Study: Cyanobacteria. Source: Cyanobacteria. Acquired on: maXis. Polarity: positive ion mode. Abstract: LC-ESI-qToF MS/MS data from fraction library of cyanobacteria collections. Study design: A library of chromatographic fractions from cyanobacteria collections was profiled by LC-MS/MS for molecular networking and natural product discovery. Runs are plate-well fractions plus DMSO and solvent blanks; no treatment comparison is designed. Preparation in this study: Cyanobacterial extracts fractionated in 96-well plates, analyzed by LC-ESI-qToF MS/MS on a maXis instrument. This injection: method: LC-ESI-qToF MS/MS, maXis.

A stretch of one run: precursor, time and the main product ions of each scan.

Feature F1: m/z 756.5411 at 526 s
strong (>30%): 185.1502 756.5479
medium (5-30%): 119.0802 179.0573 202.1311 217.0619 231.1411 254.1322 255.1389 258.1645 275.0797 496.9650 619.2163 659.3044

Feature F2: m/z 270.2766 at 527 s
strong (>30%): 270.2777
medium (5-30%): 176.1215 268.2636
weak (<5%): 125.0960 137.9626 147.0920 191.9990 217.2643 243.2954 251.1303 268.1365

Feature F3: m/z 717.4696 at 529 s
strong (>30%): 717.4760
weak (<5%): 119.0890 158.9610 175.0694 179.0548 201.1563 251.1779 256.1382 271.1334 272.1389 302.2198 448.2064 451.0591 579.2549

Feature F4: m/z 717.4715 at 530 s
strong (>30%): 717.4744
weak (<5%): 149.0050 198.0212 234.0658 300.1473 319.1504 321.2015 324.1759 345.1732 480.5370 519.3408 559.3431 615.8237 713.5274

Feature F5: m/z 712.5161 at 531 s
strong (>30%): 185.1530 712.5167
medium (5-30%): 145.0979 149.0949 157.0621 217.1205 238.1114 239.1382 242.1575 243.9459 286.1506 538.3282 559.3422 613.3519

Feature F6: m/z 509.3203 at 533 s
strong (>30%): 159.0783 174.0993 201.0885 202.0950 203.0992 226.9554 229.1208 240.1490 243.1342 257.1129 271.1279 438.2759 507.3085 509.3258

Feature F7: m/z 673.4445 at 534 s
strong (>30%): 673.4472
medium (5-30%): 307.1243
weak (<5%): 131.0846 149.9538 175.0770 215.1426 263.1122 265.1498 272.0874 295.1446 336.0810 347.0464 410.3342 476.6793

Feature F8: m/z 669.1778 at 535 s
strong (>30%): 185.1540 667.0941
medium (5-30%): 133.0721 146.0679 163.0948 243.1431 287.1647 308.1365 319.1715 321.1003 350.0410 534.2170 665.3870 667.1560

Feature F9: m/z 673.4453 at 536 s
strong (>30%): 673.4489
weak (<5%): 185.1549 186.1566 209.1685 221.1151 226.9550 273.1389 280.1030 341.1694 515.3243 516.3199 605.2217 669.4979 671.3785

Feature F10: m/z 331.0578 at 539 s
strong (>30%): 267.1153 269.1150 331.0607
medium (5-30%): 109.1023 121.0952 135.1301 136.1174 160.9983 173.1286 175.0059 185.0339 199.0544 200.0510 268.1172

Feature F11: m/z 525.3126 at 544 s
strong (>30%): 522.5964 523.5989 525.3136
medium (5-30%): 159.0765 189.0891 202.0950 229.1182 240.1471 242.1251 243.1354 257.1144 271.1318 273.1407 523.3004

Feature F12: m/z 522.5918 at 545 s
strong (>30%): 522.5968
medium (5-30%): 121.0295 139.0366 159.0774 161.0578 202.0936 203.1003 243.1362 257.1147 257.1500 270.3111 271.1303 272.1267 520.5955

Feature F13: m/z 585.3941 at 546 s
strong (>30%): 585.3973
medium (5-30%): 123.0389 185.1316 213.1128 226.9410 254.1269 273.1392 299.0896 347.1132 370.0570 378.9185 581.8611 582.3668 582.4053

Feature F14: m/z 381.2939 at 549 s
strong (>30%): 109.1013 381.2950
medium (5-30%): 127.1114 151.1480 261.0858 323.9430 327.2072 347.2691 379.2887
weak (<5%): 206.0031 259.1760 286.3156 315.2268 365.3302

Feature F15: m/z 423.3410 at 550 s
strong (>30%): 423.3421
medium (5-30%): 288.9251 421.2353
weak (<5%): 120.0900 134.0496 295.1969 296.0412 332.6510 359.0306 365.1427 381.3205 389.3681 392.2440 412.1060

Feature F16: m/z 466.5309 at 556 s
strong (>30%): 466.5335
weak (<5%): 121.1010 194.9971 195.1222 225.1539 226.9504 242.2859 255.9438 263.1059 291.2091 300.8028 387.2661 389.2425 463.7760

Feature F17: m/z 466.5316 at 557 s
strong (>30%): 466.5346
weak (<5%): 79.0132 131.0847 133.1020 133.9875 194.0839 215.9667 242.2837 262.9220 316.8011 332.0932 338.9089 419.8180 464.4067

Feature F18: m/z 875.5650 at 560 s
strong (>30%): 875.5709
medium (5-30%): 130.0409 162.1051 176.0950 216.1364 226.9507 266.1653 270.9758 312.3009 355.0784 380.0663 505.1707 511.6053 573.1874

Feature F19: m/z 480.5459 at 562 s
strong (>30%): 480.5479
medium (5-30%): 109.0691 125.1361 219.1781 370.1836 410.2941 464.4066
weak (<5%): 155.0979 203.1736 205.1157 256.2963 276.0113 460.2815 478.5280

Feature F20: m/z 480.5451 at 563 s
strong (>30%): 480.5492
medium (5-30%): 107.9145 111.1154 148.0518 163.0669 204.0568 221.0767 226.1596 228.2710 242.2999 257.3050 263.9232 315.1773 464.5439

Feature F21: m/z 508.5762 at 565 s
strong (>30%): 159.0805 508.5778
medium (5-30%): 117.0949 146.1089 147.1128 173.0944 202.0940 218.0981 243.1323 256.2591 258.1542 288.9209 428.9768 468.2552

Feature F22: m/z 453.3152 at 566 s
strong (>30%): 453.3176
medium (5-30%): 451.2827 451.7901
weak (<5%): 167.1892 201.1250 227.0703 288.9245 342.2951 383.2193 395.0395 404.7419 430.0201 450.7924 451.7351

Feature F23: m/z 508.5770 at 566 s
strong (>30%): 508.5786
medium (5-30%): 109.1002 112.1225 146.0704 159.0813 161.1285 167.1326 173.0946 204.1136 256.2940 273.1514 306.8977 371.1606 432.2888

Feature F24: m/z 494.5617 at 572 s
strong (>30%): 494.5637
weak (<5%): 144.0712 162.9753 173.1225 201.0854 226.9534 259.1630 270.3133 287.1073 288.9178 434.5010 447.0479 491.5405 492.5558

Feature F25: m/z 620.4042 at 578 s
strong (>30%): 620.4070
medium (5-30%): 200.9499 218.1834 226.9473 229.1172 274.1563 275.1127 328.2051 559.7451 582.9004 609.9164 617.0342 617.9312 618.4305

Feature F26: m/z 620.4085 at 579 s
strong (>30%): 620.4078
medium (5-30%): 145.1027 155.0484 173.1025 175.1114 223.1321 228.9997 325.0472 361.0548 373.2224 560.2161 609.4171 609.9263 617.4340

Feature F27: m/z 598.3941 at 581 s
strong (>30%): 598.3976
medium (5-30%): 187.0729 226.9501 233.9958 235.1785 279.1147 287.1085 430.9039 556.8251 587.9137 595.2123 595.3693 595.9132 596.5908

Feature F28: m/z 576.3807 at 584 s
strong (>30%): 576.3812
medium (5-30%): 165.1190 177.1052 191.8749 197.0254 205.0786 249.1441 306.8942 442.8709 450.7796 507.1315 573.3917 574.3551 574.4142

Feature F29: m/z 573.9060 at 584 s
strong (>30%): 135.0029 144.0713 166.0922 183.0040 271.1068 287.9747 413.7599 448.2522 484.8260 512.9970 539.4783 565.3898 571.4135 573.9020

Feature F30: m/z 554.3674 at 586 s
strong (>30%): 552.4316 554.3695
medium (5-30%): 107.0458 177.1635 199.1551 226.9491 280.8962 460.3760 461.3706 528.4919 544.3939 551.3600 551.9045 552.7339
